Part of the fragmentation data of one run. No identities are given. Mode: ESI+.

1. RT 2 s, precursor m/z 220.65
193.147   100, 72.878   74, 202.168   70, 203.053   68, 146.951   40, 175.035   39, 205.071   35, 123.160   27, 179.207   24, 136.892   23, 204.137   18, 206.959   9, 150.079   9, 173.989   8, 165.168   7, 120.125   7, 177.112   7, 122.049   6, 149.030   6, 107.029   6, 181.111   5, 176.130   5, 166.973   4

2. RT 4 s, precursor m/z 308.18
252.085   100, 132.945   6, 271.009   6, 161.044   5, 209.174   4, 290.137   4, 280.241   4, 104.960   3, 220.257   3

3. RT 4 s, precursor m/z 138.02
109.908   100, 94.893   59, 97.030   55, 81.999   38, 96.121   37, 121.011   27, 79.046   10, 81.080   9, 120.083   4

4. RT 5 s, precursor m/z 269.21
213.123   100, 252.995   83, 269.214   71, 251.195   38, 254.081   34, 110.934   20, 227.205   17, 241.206   12, 223.201   10, 240.199   7, 226.083   7, 129.033   6, 196.865   6, 159.001   6, 191.031   5, 100.868   4, 157.946   3, 229.273   3, 83.052   3

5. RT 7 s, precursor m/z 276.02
258.070   100, 177.148   64, 230.263   51, 219.166   41, 215.083   38, 206.150   37, 135.173   30, 107.009   21, 214.195   21, 220.040   14, 165.214   12, 231.108   9, 187.877   7, 257.216   6, 180.167   3

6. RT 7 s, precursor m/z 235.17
179.035   100, 207.150   17, 193.048   13, 122.959   11, 193.995   9, 217.010   5, 155.840   4, 174.971   3, 219.165   3

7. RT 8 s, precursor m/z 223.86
195.133   100, 207.130   65, 204.943   55, 181.156   44, 176.989   43, 143.173   32, 206.233   32, 195.919   31, 138.926   28, 208.063   27, 163.137   25, 73.001   21, 169.037   18, 110.984   18, 160.999   17, 178.905   14, 148.166   14, 153.078   13, 135.989   13, 100.037   12, 134.125   11, 124.035   9, 149.111   9, 117.034   8, 94.910   7, 137.882   6, 202.955   4

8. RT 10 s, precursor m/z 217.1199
175.056   100, 176.034   89, 177.043   68, 200.012   42, 190.116   36, 189.034   33, 199.193   23, 134.084   15, 202.008   15, 174.148   15, 196.196   13, 173.017   12, 148.905   11, 188.089   11, 201.147   9, 163.151   9, 162.080   8, 123.039   8, 150.032   8, 108.963   8, 148.081   7, 110.058   6, 157.982   6, 125.115   5, 135.164   5, 170.914   5, 154.977   4, 187.174   4

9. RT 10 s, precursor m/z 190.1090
149.029   100, 163.053   98, 149.953   88, 173.060   50, 147.945   39, 108.975   25, 161.936   12, 168.833   12, 123.005   10, 133.960   8, 146.961   8, 110.007   7, 121.978   7, 161.074   7, 171.938   7, 111.031   7, 175.125   6, 82.995   6, 107.963   6, 135.959   5, 137.113   5, 145.940   5, 107.039   4, 124.006   4, 134.982   4, 121.075   3

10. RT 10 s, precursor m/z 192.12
151.008   100, 150.038   84, 175.017   76, 164.066   41, 164.982   40, 171.211   38, 148.998   30, 152.137   27, 109.971   25, 174.025   19, 108.937   16, 111.936   16, 136.030   15, 163.074   15, 123.988   13, 125.019   10, 59.935   10, 148.115   9, 182.861   9, 137.039   8, 110.891   7, 147.021   7, 133.001   7, 122.091   6, 123.010   6, 183.787   6, 176.967   6, 82.890   5

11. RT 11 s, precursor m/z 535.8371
518.298   100, 494.830   85, 491.981   83, 517.266   75, 508.129   69, 512.092   63, 493.820   55, 473.967   54, 482.352   53, 521.330   53, 491.074   44, 522.146   44, 493.078   44, 500.122   42, 377.411   41, 519.342   40, 489.167   40, 509.079   38, 512.651   36, 497.885   35, 473.263   34, 518.799   32, 299.985   32, 487.667   29, 435.755   28, 461.561   26, 516.653   25, 532.281   25

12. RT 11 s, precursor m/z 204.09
186.026   100, 125.954   64, 167.962   38, 137.976   11, 176.064   7, 144.054   6, 162.088   6, 163.045   4

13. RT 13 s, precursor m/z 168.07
125.946   100, 149.896   38, 140.011   9, 123.932   9, 137.948   7, 97.953   5, 122.018   4, 107.923   3

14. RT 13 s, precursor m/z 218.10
167.922   100, 185.999   50, 199.988   47, 176.862   36, 125.930   22, 137.960   16, 176.108   13, 190.023   12, 175.095   4, 201.031   4, 158.902   4, 174.010   4, 171.966   3

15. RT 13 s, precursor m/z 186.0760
167.998   100, 143.995   39, 125.983   26, 137.961   10, 141.930   9, 140.007   8, 126.967   6, 158.067   6, 59.909   3, 113.923   3, 154.019   3, 155.968   3, 98.069   3

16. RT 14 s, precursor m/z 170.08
152.023   100, 127.966   96, 109.935   30, 110.899   18, 141.982   13, 125.975   5, 123.969   5, 149.079   5, 153.056   4, 128.954   4

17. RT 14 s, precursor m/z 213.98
172.884   100, 196.075   85, 127.980   51, 195.045   29, 167.999   23, 172.056   22, 185.987   19, 154.136   18, 158.068   15, 197.010   13, 171.073   10, 154.987   10, 184.972   8, 184.201   8, 182.077   7, 167.136   7, 153.049   6, 192.806   6, 168.960   6, 170.034   6, 199.197   5, 124.986   5, 157.001   5, 178.040   4, 139.071   4, 141.999   4, 124.053   4, 113.939   4

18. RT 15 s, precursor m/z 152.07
109.897   100, 82.935   43, 133.915   22, 110.938   15, 123.975   14, 134.980   7, 108.923   3

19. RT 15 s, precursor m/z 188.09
169.955   100, 125.980   52, 145.953   19, 141.965   14, 159.961   12, 127.951   12, 110.906   11, 155.980   10, 143.906   9, 146.937   6, 129.065   6, 170.968   6, 59.943   5, 152.130   4, 83.977   4

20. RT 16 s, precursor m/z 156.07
113.941   100, 137.898   66, 109.919   25, 127.981   16, 95.899   10, 110.993   6, 97.030   5, 114.855   4, 138.960   4, 111.979   3

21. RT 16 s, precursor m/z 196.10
178.078   100, 153.982   74, 154.880   68, 167.991   30, 149.958   23, 136.025   22, 137.070   16, 179.023   15, 164.040   12, 151.921   12, 150.979   8, 110.008   8, 126.082   8, 127.881   7, 138.148   6, 153.054   5, 122.065   5, 140.072   4, 165.036   4, 181.109   4, 125.089   4, 174.873   4, 124.029   3, 112.115   3

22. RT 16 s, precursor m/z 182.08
139.988   100, 164.000   83, 149.945   76, 137.965   37, 140.917   36, 154.151   33, 135.910   27, 164.991   19, 121.982   15, 125.932   9, 138.928   9, 109.948   7, 137.018   7, 111.961   5, 123.090   5, 124.022   5, 107.994   5, 95.894   4, 98.006   4, 113.928   3

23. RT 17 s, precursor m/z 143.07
124.982   100, 96.980   25, 110.891   17, 101.957   14, 82.961   11, 100.859   8, 114.873   7, 98.888   4, 126.058   4, 107.029   4, 99.886   3, 69.022   3, 112.973   3

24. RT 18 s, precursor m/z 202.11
183.980   100, 125.990   33, 160.896   29, 174.004   28, 170.004   23, 159.979   21, 141.975   17, 155.958   16, 185.135   12, 83.902   8, 157.909   8, 124.954   8, 139.989   7, 128.001   7, 129.958   6, 143.122   6, 159.074   6, 175.136   5, 180.978   5, 173.101   4, 109.975   4, 146.163   3, 154.866   3

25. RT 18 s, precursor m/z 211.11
193.047   100, 169.003   63, 183.007   20, 164.964   20, 194.019   16, 178.927   13, 152.001   10, 151.026   10, 110.011   9, 174.919   7, 140.963   7, 170.003   6, 184.181   5, 123.157   4, 167.017   4, 153.036   4, 155.005   4, 124.945   4, 195.911   4, 140.031   4, 167.986   3, 192.200   3, 165.931   3, 97.052   3

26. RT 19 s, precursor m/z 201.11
183.020   100, 159.904   67, 128.999   43, 158.890   28, 173.022   28, 110.913   10, 155.079   10, 157.057   9, 169.155   8, 141.062   8, 184.110   8, 164.941   6, 155.907   6, 109.072   4, 186.149   4, 158.133   3, 138.860   3, 141.887   3, 171.046   3

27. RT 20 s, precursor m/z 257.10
239.024   100, 215.944   45, 229.076   38, 210.909   35, 214.959   16, 220.901   15, 238.080   13, 224.904   10, 239.995   10, 197.060   7, 212.223   7, 233.876   6, 213.071   5, 230.133   5, 242.054   5, 198.028   5, 206.973   4, 181.155   4, 157.124   4, 183.090   4, 185.162   4, 210.021   4, 213.898   4, 166.892   3, 189.116   3, 199.060   3, 227.062   3, 235.922   3

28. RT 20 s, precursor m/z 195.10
177.053   100, 167.121   31, 149.069   26, 153.059   22, 135.112   15, 163.026   14, 177.936   11, 153.945   10, 135.991   8, 139.153   7, 152.115   7, 149.989   7, 133.028   7, 138.004   5, 125.040   5, 110.952   5, 107.061   5, 137.054   5, 163.988   4, 105.020   4, 121.102   4, 123.117   3, 151.162   3

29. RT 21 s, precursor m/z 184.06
141.959   100, 166.013   65, 142.898   34, 123.968   19, 137.935   14, 152.129   11, 156.083   11, 139.978   9, 124.931   9, 167.006   6, 110.019   5, 126.081   5, 154.181   4, 112.093   3, 128.080   3

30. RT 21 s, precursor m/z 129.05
110.879   100, 82.893   41, 86.873   34, 96.903   14, 100.919   13, 101.899   11, 111.949   11, 87.966   4, 68.974   3, 85.938   3

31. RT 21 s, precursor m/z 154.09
111.945   100, 135.919   70, 154.093   31, 125.968   30, 137.053   9, 94.931   8, 112.929   7, 111.017   7, 133.003   6, 109.929   6, 108.055   4, 97.946   4, 109.099   4, 127.086   3

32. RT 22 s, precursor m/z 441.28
423.309   100, 395.217   75, 377.231   69, 380.304   38, 294.267   34, 426.803   30, 301.321   29, 362.201   22, 184.112   20, 304.777   16, 283.003   14, 367.196   13, 354.205   10, 251.201   9, 404.961   7, 269.333   5, 145.000   3

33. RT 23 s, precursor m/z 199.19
181.043   100, 157.857   25, 162.998   18, 153.006   15, 139.006   13, 181.994   12, 171.009   12, 167.056   7, 156.978   7, 125.020   6, 129.019   6, 111.140   5, 143.040   5, 155.028   4, 98.101   4, 96.073   4, 81.024   4, 123.105   4, 140.086   4, 114.922   4, 111.997   4, 95.128   4, 97.100   3, 107.052   3, 122.085   3, 141.093   3, 120.940   3

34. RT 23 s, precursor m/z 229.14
211.034   100, 146.882   24, 201.060   22, 187.109   17, 128.969   17, 187.996   16, 193.074   14, 183.050   13, 170.061   11, 169.042   7, 211.967   6, 197.178   6, 185.005   5, 173.144   5, 156.902   4, 166.957   4

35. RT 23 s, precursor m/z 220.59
202.992   100, 202.049   87, 175.035   62, 192.084   60, 178.026   48, 179.022   42, 193.168   32, 177.104   29, 160.960   26, 174.132   19, 176.085   12, 111.065   10, 163.962   10, 137.935   9, 165.095   9, 162.079   9, 204.154   9, 180.092   8, 189.950   8, 138.976   8, 188.133   8, 160.043   7, 147.084   7, 133.075   7, 206.138   7, 150.015   7, 191.116   7, 163.085   6

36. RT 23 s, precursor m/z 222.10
204.050   100, 180.000   41, 147.966   40, 194.181   29, 205.048   23, 203.201   17, 181.040   14, 176.006   12, 189.960   12, 129.989   12, 178.046   11, 161.952   11, 207.178   9, 178.965   8, 88.050   8, 138.147   6, 164.088   6, 177.164   6, 193.192   5, 175.204   5, 165.044   5, 195.167   5, 166.098   4, 111.109   4, 185.945   4, 116.146   3, 163.034   3, 101.986   3

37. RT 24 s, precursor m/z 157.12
138.992   100, 110.961   13, 96.909   12, 114.961   11, 124.920   8, 120.954   7, 128.956   7, 115.916   6, 82.884   5, 113.900   4, 139.936   4, 112.974   4

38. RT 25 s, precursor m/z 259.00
217.899   100, 241.014   86, 217.086   37, 240.157   30, 231.159   29, 213.107   27, 199.077   25, 216.104   21, 214.031   15, 229.992   14, 228.910   14, 242.067   14, 200.058   11, 212.272   10, 215.145   10, 201.996   8, 200.928   8, 181.081   8, 168.040   7, 227.012   7, 243.066   7, 137.866   7, 184.990   6, 235.913   6, 226.074   6, 197.070   6, 223.185   6, 189.083   6

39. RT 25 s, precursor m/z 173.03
131.899   100, 155.008   23, 140.947   6, 145.021   6, 130.930   4, 156.064   4, 113.034   4, 127.054   4, 130.089   3

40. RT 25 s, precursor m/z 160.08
141.909   100, 143.096   22, 117.962   20, 113.898   19, 132.000   18, 100.104   12, 97.933   11, 148.017   10, 113.024   7, 111.989   5, 132.849   5, 96.870   4, 115.001   4, 57.032   4, 123.992   3

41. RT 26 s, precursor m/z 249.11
231.043   100, 206.940   24, 220.997   24, 202.972   23, 188.995   19, 232.117   14, 207.999   11, 203.879   9, 206.215   9, 205.042   9, 175.083   7, 234.065   6, 193.093   6, 161.127   6, 222.073   5, 217.128   5, 139.039   4, 122.029   4, 171.085   4, 178.016   4, 213.161   4, 165.102   4, 137.008   4, 195.040   4, 190.122   4, 187.061   3, 153.037   3, 219.151   3

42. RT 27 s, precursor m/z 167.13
124.925   100, 148.930   40, 110.940   36, 125.889   25, 138.907   15, 150.007   13, 120.955   12, 139.927   7, 106.974   5, 122.928   4, 96.968   3

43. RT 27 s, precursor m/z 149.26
120.962   100, 130.931   87, 106.978   28, 108.066   24, 132.044   22, 93.078   16, 80.898   14, 105.987   11, 105.032   8, 113.115   7, 102.866   5, 126.139   5, 115.978   4, 103.950   3, 89.034   3

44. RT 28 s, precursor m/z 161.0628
119.857   100, 118.945   41, 143.925   23, 134.005   17, 145.070   10, 125.954   8, 141.037   5, 121.055   5, 137.039   3, 98.033   3, 146.952   3

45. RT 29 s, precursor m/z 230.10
211.945   100, 201.910   67, 187.991   29, 170.135   26, 188.831   26, 198.035   24, 213.008   23, 186.017   23, 183.931   20, 215.112   20, 185.052   11, 147.895   10, 174.055   9, 147.030   8, 170.901   8, 154.020   7, 194.033   7, 158.071   6, 168.183   6, 135.991   6, 113.979   5, 203.180   5, 129.966   4, 166.085   4, 155.148   4, 187.132   3, 144.148   3

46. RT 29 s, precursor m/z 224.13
206.020   100, 182.846   81, 196.087   36, 164.909   30, 178.027   23, 182.027   22, 207.182   20, 192.069   17, 164.105   16, 205.140   14, 179.956   12, 128.033   11, 149.961   9, 124.135   8, 130.088   7, 179.079   5, 151.882   5, 139.075   5, 175.979   5, 153.986   5, 165.960   5, 110.064   4, 149.117   4, 152.987   4, 162.876   4, 147.850   4, 146.095   3, 176.911   3

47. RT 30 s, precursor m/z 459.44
441.131   100, 422.798   82, 417.151   36, 330.152   33, 280.281   32, 412.953   29, 429.249   26, 321.258   24, 370.167   17, 377.212   16, 208.257   16, 431.115   11, 326.721   11, 171.203   11, 414.203   10, 369.031   10, 213.052   10, 391.667   4, 399.167   3

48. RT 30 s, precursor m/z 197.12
179.065   100, 154.990   38, 169.036   17, 151.060   17, 137.022   12, 179.975   11, 153.001   9, 134.967   8, 155.969   7, 140.992   6, 161.106   5, 138.059   4, 139.087   4, 125.045   4, 151.850   4, 127.094   4, 165.023   3, 178.176   3

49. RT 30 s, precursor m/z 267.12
249.064   100, 221.101   19, 231.079   16, 225.939   12, 207.145   12, 225.112   9, 250.008   8, 179.029   7, 203.022   6, 235.098   5, 189.026   5, 239.064   4, 211.044   3, 223.041   3, 161.044   3, 171.102   3

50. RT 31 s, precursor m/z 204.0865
185.975   100, 125.915   49, 167.901   33, 137.959   11, 176.049   9, 204.084   8, 162.026   8, 144.023   4, 186.954   3

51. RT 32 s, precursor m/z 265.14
247.036   100, 219.045   30, 237.001   14, 220.182   13, 204.998   11, 221.124   10, 223.119   9, 209.115   8, 224.011   7, 201.094   6, 151.057   6, 248.103   5, 229.178   5, 207.206   5, 233.124   3, 202.946   3, 190.945   3, 195.213   3

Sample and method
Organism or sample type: Spheciospongia vesparium
Acquired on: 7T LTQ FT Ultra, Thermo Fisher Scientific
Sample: method: reverse phase LC, positive ESI, FT-ICR; setting: near-shore hard bottom reef; treatment: inhalant reef water; material: seawater dissolved organic matter extract
Data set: MetaboLights MTBLS281 - GNPS Sponge exhalent seawater contains a unique chemical profile of dissolved organic matter
